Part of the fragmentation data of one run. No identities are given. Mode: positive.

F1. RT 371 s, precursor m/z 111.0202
77.9955:20 80.0003:27 82.9962:20 87.0040:50 88.0040:100 89.0018:17 97.0100:81 97.9988:39 98.0677:6 106.0139:16

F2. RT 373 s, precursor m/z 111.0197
77.9973:29 78.9976:19 79.9969:16 82.9973:34 83.9963:18 87.0026:48 88.0042:100 89.0036:35 92.0069:12 97.0110:48 97.0295:9 97.9651:11 98.9977:19 99.9436:14 106.0152:11 109.0206:17

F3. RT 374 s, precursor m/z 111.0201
75.0124:11 77.9993:54 78.9991:32 79.9957:12 82.9955:10 83.9734:11 83.9972:31 84.1138:7 84.9930:31 87.0032:58 88.0038:100 89.0023:12 92.9802:8 96.0119:9 97.0086:66 97.9992:40 98.9996:19 99.0124:24 100.0136:52 105.0112:9 107.0111:11 109.0203:22

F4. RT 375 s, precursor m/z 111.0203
77.9975:37 78.9989:27 79.9952:42 83.9955:10 87.0047:40 88.0040:100 90.9475:8 96.0061:11 97.0088:80 99.0172:13 105.0141:20

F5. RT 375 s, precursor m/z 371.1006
75.0426:9 149.0462:20 191.0017:20 207.0271:10 250.9665:24 265.0225:20 267.0002:58 268.0048:17 268.9786:28 279.9764:9 281.0485:15 285.0070:63 286.0118:11 287.0121:9 299.0611:14 301.0508:9 303.0151:11 339.0323:9 355.0720:100 356.0726:32 357.0643:10 369.1928:13

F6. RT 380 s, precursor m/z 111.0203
77.9971:12 78.9989:67 79.0173:10 79.9969:38 81.0322:7 84.9943:16 87.0043:31 88.0037:65 89.0023:10 93.0014:28 93.9986:11 97.0094:100 98.0066:84 98.9974:16 105.9444:13 106.0162:48 107.0155:13

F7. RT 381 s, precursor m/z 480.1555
109.0634:14 149.0432:32 191.0005:59 193.0000:22 207.0315:89 208.0347:27 209.0096:18 223.0616:67 224.0632:40 225.0448:100 248.9877:49 265.0237:32 266.0247:30 267.0012:20 270.0984:14 281.0520:43 297.0816:35 299.0630:49 371.0984:22 477.2343:23 477.2777:42 478.2824:16

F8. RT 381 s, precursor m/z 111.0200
77.9969:14 78.9994:34 83.9952:2 87.0028:16 88.0041:100 89.0031:26 92.0044:5 96.0078:18 97.0087:24 98.0010:13 99.0128:7 100.0121:17 103.9441:6 105.9926:7 106.0146:21 109.0174:9

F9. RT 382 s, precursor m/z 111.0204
77.0366:8 78.9997:88 79.9964:17 82.9982:9 83.9981:26 84.9919:7 87.0056:29 88.0049:100 89.0010:24 93.0019:5 96.0081:11 97.0098:77 98.0044:20 99.0111:12 100.0112:22 101.0096:14 106.0179:10 107.0181:13

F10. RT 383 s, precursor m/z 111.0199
77.9995:17 78.1088:6 78.9991:23 83.9951:4 84.9954:5 87.0042:41 88.0036:100 89.0001:6 90.0169:6 92.0077:4 93.0005:6 96.0102:18 97.0098:41 98.0043:23 98.9588:4 99.0132:5 100.0129:31 101.0096:15 102.9592:5 105.9918:4 106.0161:12 109.0190:11

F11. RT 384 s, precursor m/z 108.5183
77.9965:5 81.0681:35 87.0037:100 90.9468:10 94.0141:17 96.0092:41 98.0134:34

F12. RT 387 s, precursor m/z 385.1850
97.0292:12 123.0417:32 133.0162:12 137.0582:18 149.0474:24 176.9846:14 179.1025:12 181.0510:10 191.0019:49 195.1038:10 207.0329:100 209.0092:34 223.0656:71 225.0438:84 227.0260:15 227.0564:10 253.1023:11 255.1221:12 265.0189:12 281.0503:22 285.0121:13 299.0627:23

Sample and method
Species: Slackia isoflavoniconvertens
Mass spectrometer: maXis
Preparation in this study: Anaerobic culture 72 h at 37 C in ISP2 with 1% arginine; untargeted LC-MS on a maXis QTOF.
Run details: method: maXis; setting: anaerobic, 37 C; time: 72 h; medium: ISP2 with 1% arginine; strain: OB21GAM31
Project: UCSF E lenta cultures of 30 isolates
Keywords: culture
